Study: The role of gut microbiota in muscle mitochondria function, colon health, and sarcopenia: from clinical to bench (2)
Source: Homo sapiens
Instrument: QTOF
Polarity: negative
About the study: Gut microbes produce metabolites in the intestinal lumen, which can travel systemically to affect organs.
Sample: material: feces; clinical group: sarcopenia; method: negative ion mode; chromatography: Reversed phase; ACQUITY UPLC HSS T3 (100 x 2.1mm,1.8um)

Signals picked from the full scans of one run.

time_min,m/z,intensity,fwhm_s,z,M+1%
11.86,514.891,1.3e3,181,-,-
11.86,393.276,3.2e2,2,-,-
11.89,204.970,5.8e2,124,-,-
11.90,650.865,5.5e2,153,-,-
11.90,656.881,3.3e2,2,-,-
11.91,520.908,1.0e3,139,-,-
11.91,307.263,4.9e2,3,-,-
11.94,500.912,5.2e2,196,-,-
11.95,226.977,8.5e2,65,-,-
11.96,110.984,9.4e2,153,-,-
11.97,269.248,2.6e2,4,-,-
11.98,114.990,4.2e2,16,-,-
11.98,190.944,2.4e2,7,-,-
12.00,174.967,3.7e2,10,-,-
12.01,249.963,4.5e2,83,-,-
12.02,469.911,2.9e2,6,-,-
12.03,628.870,2.7e2,3,-,-
12.04,786.839,3.5e2,18,-,-
12.04,132.900,4.1e2,3,-,-
12.05,770.861,4.4e2,226,-,-
12.07,201.906,1.2e3,2,-,-
12.07,197.962,1.1e3,3,-,-
12.07,103.977,9.4e2,3,-,-
12.07,156.944,7.3e2,3,-,-
12.07,119.947,6.9e2,2,-,-
12.07,485.280,5.0e2,4,-,-
12.07,243.916,4.5e2,2,-,-
12.08,311.168,2.5e2,2,-,-
12.09,101.002,1.4e3,3,-,-
12.09,138.019,5.8e2,2,-,-
12.09,493.292,5.5e2,5,-,-
12.09,79.958,5.5e2,5,-,-
12.10,363.251,7.5e2,2,-,-
12.10,255.232,6.0e2,4,-,-
12.10,599.318,5.8e2,3,-,-
12.10,509.286,3.8e2,3,-,-
12.10,276.991,3.7e2,2,-,-
12.10,181.071,3.1e2,3,-,-
12.12,381.008,1.5e3,2,-,-
12.14,441.016,1.5e3,3,-,-
12.14,157.035,1.3e3,3,-,-
12.14,201.957,8.6e2,2,-,-
12.14,397.007,6.5e2,2,-,-
12.14,538.995,6.2e2,7,-,-
12.14,269.248,4.1e2,5,-,-
12.14,599.005,1.0e3,2,-,-
12.14,346.011,8.4e2,2,-,-
12.14,347.014,4.3e2,2,-,-
12.15,674.990,1.3e3,3,-,-
12.15,361.988,7.5e2,9,-,-
12.15,756.992,6.7e2,2,-,-
12.15,832.978,4.9e2,2,-,-
12.15,520.993,4.2e2,2,-,-
12.15,618.975,4.1e2,3,-,-
12.15,696.980,4.0e2,5,-,-
12.15,412.986,3.3e2,3,-,-
12.16,536.972,1.2e3,4,-,-
12.16,554.944,8.2e2,3,-,-
12.16,694.961,8.1e2,3,-,-
12.16,334.974,6.1e2,9,-,-
12.16,396.957,4.5e2,6,-,-
12.16,354.938,2.9e2,2,-,-
12.16,336.970,2.8e2,5,-,-
12.17,772.970,1.4e3,3,-,-
12.17,848.956,1.2e3,2,-,-
12.17,708.941,1.1e3,3,-,-
12.17,710.936,6.8e2,2,-,-
12.17,129.024,6.5e2,6,-,-
12.17,568.925,6.2e2,3,-,-
12.17,866.927,5.6e2,2,-,-
12.17,792.940,5.1e2,3,-,-
12.17,728.907,5.0e2,2,-,-
12.17,131.973,4.9e2,7,-,-
12.17,535.972,4.6e2,4,-,-
12.17,930.958,4.4e2,2,-,-
12.17,982.899,3.8e2,2,-,-
12.18,632.955,9.5e2,4,-,-
12.18,790.943,8.9e2,3,-,-
12.18,175.963,8.6e2,6,-,-
12.18,156.982,8.5e2,7,-,-
12.18,238.969,7.2e2,6,-,-
12.18,386.892,6.5e2,5,-,-
12.18,370.918,6.2e2,6,-,-
12.18,428.963,5.7e2,5,-,-
12.18,650.931,5.2e2,4,-,-
12.18,415.907,5.0e2,6,-,-
12.18,652.925,4.8e2,4,-,-
12.18,570.921,4.6e2,3,-,-
12.18,177.957,4.3e2,4,-,-
12.18,588.893,3.5e2,2,-,-
12.19,174.992,8.7e2,8,-,-
12.19,634.950,4.7e2,4,-,-
12.19,190.986,4.6e2,2,-,-
12.19,202.986,4.6e2,7,-,-
12.19,510.903,3.3e2,4,-,-
12.19,395.939,3.2e2,4,-,-
12.19,237.950,1.2e3,8,-,-
12.19,474.966,9.8e2,6,-,-
12.19,388.888,6.0e2,6,-,-
12.19,352.941,4.7e2,9,-,-
12.19,239.945,4.3e2,7,-,-
12.19,476.963,4.1e2,6,-,-
12.19,390.883,3.2e2,4,-,-
12.20,368.922,8.1e2,7,-,-
12.20,216.890,3.4e2,5,-,-
12.21,210.931,1.4e3,9,-,-
12.21,413.912,7.3e2,5,-,-
12.21,176.985,6.9e2,13,-,-
12.21,981.015,4.2e2,15,-,-
12.21,599.319,3.3e2,5,-,-
12.22,212.927,9.5e2,8,-,-
12.22,379.962,9.1e2,9,-,-
12.22,270.974,8.9e2,10,-,-
12.22,240.968,4.0e2,4,-,-
12.23,255.232,4.3e2,10,-,-
12.23,143.991,2.7e2,3,-,-
12.24,352.918,9.5e2,9,-,-
12.24,381.957,4.9e2,9,-,-
12.24,231.978,4.8e2,7,-,-
12.24,370.889,4.3e2,8,-,-
12.24,346.878,2.6e2,3,-,-
12.24,350.947,5.2e2,11,-,-
12.24,372.885,5.2e2,10,-,-
12.24,214.924,3.3e2,2,-,-
12.25,212.902,6.5e2,8,-,-
12.25,395.275,3.8e2,3,-,-
12.25,279.233,3.6e2,7,-,-
12.26,296.899,3.0e2,4,-,-
12.27,204.000,9.7e2,10,-,-
12.27,188.882,4.7e2,8,-,-
12.27,167.904,3.4e2,5,-,-
12.27,119.037,3.1e2,3,-,-
12.28,214.896,6.2e2,9,-,-
12.28,186.886,5.6e2,10,-,-
12.28,114.949,3.1e2,6,-,-
12.29,61.989,1.3e3,7,-,-
12.29,194.956,9.3e2,9,-,-
12.29,276.930,7.1e2,8,-,-
12.29,274.917,7.1e2,9,-,-
12.29,103.977,5.8e2,6,-,-
12.29,129.870,5.1e2,7,-,-
12.29,215.901,4.9e2,5,-,-
12.29,232.870,2.9e2,6,-,-
12.29,254.949,9.8e2,9,-,-
12.29,213.905,5.4e2,7,-,-
12.29,178.951,5.0e2,6,-,-
12.29,159.940,3.8e2,6,-,-
12.30,146.966,1.5e3,5,-,-
12.30,240.924,1.1e3,5,-,-
12.30,127.874,5.9e2,11,-,-
12.31,148.968,5.1e2,9,-,-
12.32,206.975,5.1e2,4,-,-
12.32,150.938,4.5e2,7,-,-
12.32,168.834,4.0e2,5,-,-
12.32,242.920,4.0e2,4,-,-
12.33,145.865,1.1e3,4,-,-
12.33,216.880,8.4e2,5,-,-
12.33,170.833,5.0e2,3,-,-
12.33,218.876,4.9e2,3,-,-
12.33,147.861,4.1e2,3,-,-
12.34,177.913,1.2e3,3,-,-
12.34,191.858,1.1e3,3,-,-
12.34,189.861,9.1e2,4,-,-
12.34,243.899,8.0e2,4,-,-
12.34,141.937,7.4e2,4,-,-
12.34,245.896,3.9e2,3,-,-
12.34,179.910,6.5e2,3,-,-
12.34,193.855,3.1e2,3,-,-
12.35,166.834,8.6e2,7,-,-
12.35,157.863,4.2e2,16,-,-
12.36,170.910,5.4e2,11,-,-
12.36,92.929,5.3e2,7,-,-
12.36,94.925,5.1e2,3,-,-
12.36,154.869,3.6e2,7,-,-
12.36,182.929,3.4e2,5,-,-
12.36,208.824,3.2e2,7,-,-
12.37,168.913,1.2e3,6,-,-
12.37,190.853,1.0e3,4,-,-
12.37,955.968,8.9e2,5,-,-
12.37,144.870,5.5e2,2,-,-
12.37,94.981,4.5e2,5,-,-
12.37,172.843,4.3e2,3,-,-
12.37,163.839,4.0e2,7,-,-
12.38,193.816,1.4e3,4,-,-
12.38,158.847,8.7e2,19,-,-
12.38,171.889,7.8e2,4,-,-
12.38,146.867,6.3e2,2,-,-
12.38,172.882,5.7e2,9,-,-
12.38,173.886,4.8e2,3,-,-
12.38,253.846,3.5e2,4,-,-
12.39,198.808,6.0e2,6,-,-
12.39,243.791,4.3e2,11,-,-
12.39,174.840,2.6e2,2,-,-
12.39,216.853,8.6e2,7,-,-
12.39,97.932,7.6e2,12,-,-
12.39,297.732,4.0e2,18,-,-
12.40,241.793,6.7e2,11,-,-
12.40,295.736,4.7e2,6,-,-
12.40,201.905,4.5e2,12,-,-
12.40,200.905,4.2e2,5,-,-
12.40,294.853,3.7e2,6,-,-
12.41,222.952,1.4e3,14,-,-
12.41,218.874,4.5e2,9,-,-
12.42,115.921,5.5e2,15,-,-
12.42,212.906,3.5e2,6,-,-
12.42,280.866,2.8e2,4,-,-
12.43,245.895,8.5e2,6,-,-
12.44,257.923,2.7e2,6,-,-
12.44,148.968,3.4e2,5,-,-
12.45,161.914,3.4e2,2,-,-
12.45,201.957,3.2e2,4,-,-
12.45,268.953,2.7e2,4,-,-
12.46,201.834,3.7e2,8,-,-
12.46,186.857,2.9e2,2,-,-
12.47,259.816,6.1e2,12,-,-
12.47,141.937,4.6e2,6,-,-
12.47,179.910,3.9e2,5,-,-
12.47,255.860,2.8e2,2,-,-
12.48,141.017,5.8e2,13,-,-
12.48,232.975,3.5e2,7,-,-
12.50,134.868,4.6e2,14,-,-
12.50,201.889,4.2e2,10,-,-
12.55,195.933,1.1e3,20,-,-
12.55,173.886,3.4e2,6,-,-
12.56,198.907,1.1e3,9,-,-
12.56,146.966,1.0e3,16,-,-
12.56,179.841,9.2e2,15,-,-
12.57,186.883,3.6e2,5,-,-
12.57,180.831,3.3e2,6,-,-
12.58,223.848,9.8e2,13,-,-
12.58,281.248,4.3e2,17,-,-
12.58,200.904,3.9e2,7,-,-
12.58,92.929,3.6e2,11,-,-
12.58,189.957,3.3e2,8,-,-
12.58,143.865,1.4e3,14,-,-
12.58,125.874,8.5e2,11,-,-
12.58,184.885,5.3e2,12,-,-
12.58,185.875,4.2e2,6,-,-
12.59,181.839,4.4e2,11,-,-
12.59,249.977,4.3e2,7,-,-
12.60,177.845,1.2e3,13,-,-
12.60,119.947,4.5e2,22,-,-
12.62,279.233,3.9e2,16,-,-
12.62,981.014,3.2e2,11,-,-
12.63,154.907,3.4e2,5,-,-
12.63,181.937,3.2e2,8,-,-
12.64,268.954,3.2e2,6,-,-
12.65,197.903,1.5e3,36,-,-
12.65,180.831,4.7e2,38,-,-
12.65,245.867,2.6e2,3,-,-
12.66,226.824,3.6e2,4,-,-
12.68,183.877,5.3e2,74,-,-
12.68,472.771,3.3e2,7,-,-
12.69,257.924,4.1e2,28,-,-
12.70,115.921,4.2e2,10,-,-
12.70,271.835,3.9e2,6,-,-
12.70,265.918,3.6e2,14,-,-
12.71,238.887,6.5e2,25,-,-
12.72,352.823,1.1e3,18,-,-
12.72,243.845,7.7e2,19,-,-
12.72,249.838,6.6e2,3,-,-
12.72,336.857,6.3e2,19,-,-
12.72,212.900,4.3e2,30,-,-
12.72,118.942,3.9e2,22,-,-
12.72,272.828,3.7e2,27,-,-
12.72,95.952,3.6e2,18,-,-
12.72,488.738,3.5e2,7,-,-
12.73,179.882,1.1e3,21,-,-
12.73,260.873,3.6e2,14,-,-
12.73,305.797,2.9e2,6,-,-
12.73,346.814,5.8e2,19,-,-
12.73,450.790,3.9e2,12,-,-
12.74,196.885,6.1e2,17,-,-
12.74,238.890,5.7e2,4,-,-
12.74,152.918,5.6e2,16,-,-
12.75,150.938,7.4e2,24,-,-
12.75,374.805,5.8e2,22,-,-
12.75,345.809,3.4e2,6,-,-
12.75,259.838,3.2e2,3,-,-
12.76,384.760,5.1e2,19,-,-
12.76,249.841,4.8e2,7,-,-
12.76,250.846,3.9e2,14,-,-
12.76,218.886,3.9e2,14,-,-
12.76,390.773,3.8e2,17,-,-
12.77,178.951,1.2e3,26,-,-
12.77,367.788,6.0e2,20,-,-
12.77,196.925,4.1e2,17,-,-
12.78,270.829,9.9e2,30,-,-
12.78,287.831,5.9e2,24,-,-
12.78,314.875,5.5e2,8,-,-
12.78,368.789,5.9e2,19,-,-
12.78,80.957,3.3e2,7,-,-
12.79,81.954,1.5e3,18,-,-
12.79,218.905,4.2e2,11,-,-
12.79,234.871,3.3e2,8,-,-
12.80,151.887,1.4e3,18,-,-
12.81,195.877,3.1e2,11,-,-
12.81,209.903,2.8e2,6,-,-
12.82,503.701,5.5e2,16,-,-
12.83,178.963,6.9e2,6,-,-
12.83,983.990,3.4e2,36,-,-
12.83,172.882,2.9e2,3,-,-
12.84,389.769,8.4e2,18,-,-
12.85,87.926,4.9e2,70,-,-
12.85,345.808,3.0e2,8,-,-
12.87,162.893,2.9e2,10,-,-
12.88,405.827,3.8e2,23,-,-
12.88,203.857,4.6e2,57,-,-
12.89,166.910,8.9e2,38,-,-
12.90,314.874,5.3e2,23,-,-
12.90,200.945,3.7e2,32,-,-
12.92,245.843,4.9e2,19,-,-
12.92,1036.992,3.6e2,12,-,-
12.94,159.860,3.2e2,16,-,-
12.94,981.015,2.9e2,2,-,-
12.95,226.824,4.9e2,18,-,-
12.96,329.841,6.6e2,31,-,-
12.97,279.233,2.8e2,7,-,-
12.99,178.963,5.0e2,2,-,-
13.03,273.826,3.4e2,7,-,-
13.03,181.937,3.2e2,12,-,-
13.03,393.892,3.8e2,4,-,-
13.03,247.866,3.3e2,14,-,-
13.06,983.989,3.1e2,6,-,-
13.07,305.797,5.3e2,37,-,-
13.08,257.819,3.0e2,8,-,-
13.09,249.846,3.5e2,12,-,-
13.09,124.891,2.9e2,7,-,-
13.12,198.907,4.1e2,16,-,-
13.12,238.890,4.3e2,7,-,-
13.12,275.823,2.4e2,5,-,-
13.16,393.892,3.2e2,5,-,-
13.17,223.822,3.9e2,33,-,-
13.17,514.891,2.8e2,5,-,-
13.19,1036.993,2.6e2,4,-,-
13.22,257.819,2.8e2,4,-,-
13.25,217.861,2.6e2,9,-,-
13.26,139.873,3.2e2,8,-,-
13.28,208.930,2.8e2,9,-,-
13.29,255.822,3.9e2,31,-,-
13.30,247.866,2.6e2,4,-,-
13.32,146.938,3.6e2,9,-,-
13.32,204.863,3.0e2,6,-,-
13.33,189.858,4.5e2,23,-,-
13.33,209.948,3.5e2,12,-,-
13.33,227.931,3.1e2,5,-,-
13.33,228.907,2.5e2,3,-,-
13.34,955.967,2.4e2,3,-,-
13.36,181.938,3.4e2,9,-,-
13.36,59.015,3.1e2,8,-,-
13.36,178.963,3.1e2,5,-,-
13.37,157.863,4.4e2,61,-,-
13.38,200.946,3.1e2,4,-,-
13.38,216.878,2.6e2,4,-,-
13.40,247.866,3.0e2,3,-,-
13.43,217.860,3.0e2,6,-,-
13.46,168.913,2.7e2,10,-,-
13.47,329.842,3.3e2,4,-,-
13.47,180.830,3.3e2,5,-,-
13.52,267.933,3.1e2,5,-,-
13.52,178.963,2.8e2,3,-,-
13.53,146.938,3.1e2,12,-,-
13.54,257.819,4.1e2,10,-,-
13.54,279.233,3.7e2,33,-,-
13.56,393.892,2.9e2,6,-,-
13.56,194.956,2.8e2,7,-,-
13.57,217.860,3.1e2,4,-,-
13.58,185.876,4.1e2,29,-,-
13.64,195.906,4.1e2,32,-,-
13.66,214.880,4.2e2,48,-,-
13.66,279.233,3.6e2,16,-,-
13.66,206.861,2.3e2,7,-,-
13.67,273.827,3.4e2,4,-,-
13.68,267.939,3.8e2,13,-,-
13.68,192.932,3.5e2,13,-,-
13.68,250.980,2.5e2,2,-,-
13.69,384.934,3.3e2,23,-,-
13.69,194.956,2.8e2,5,-,-
13.70,181.937,2.9e2,10,-,-
13.71,147.946,3.7e2,8,-,-
13.71,220.855,2.8e2,2,-,-
13.72,393.892,3.8e2,19,-,-
13.74,139.873,2.9e2,4,-,-
13.75,276.930,2.4e2,4,-,-
13.76,146.939,3.2e2,16,-,-
13.76,330.748,3.2e2,3,-,-
13.77,203.858,2.6e2,6,-,-
13.77,363.941,2.3e2,4,-,-
13.79,168.913,4.0e2,16,-,-
13.80,267.939,3.8e2,8,-,-
13.80,204.863,3.5e2,4,-,-
13.81,192.932,2.6e2,4,-,-
13.82,223.822,3.6e2,10,-,-
13.82,87.926,3.4e2,3,-,-
13.82,181.937,3.0e2,5,-,-
13.83,194.956,3.5e2,9,-,-
13.88,113.988,3.0e2,7,-,-
13.88,250.980,2.7e2,4,-,-
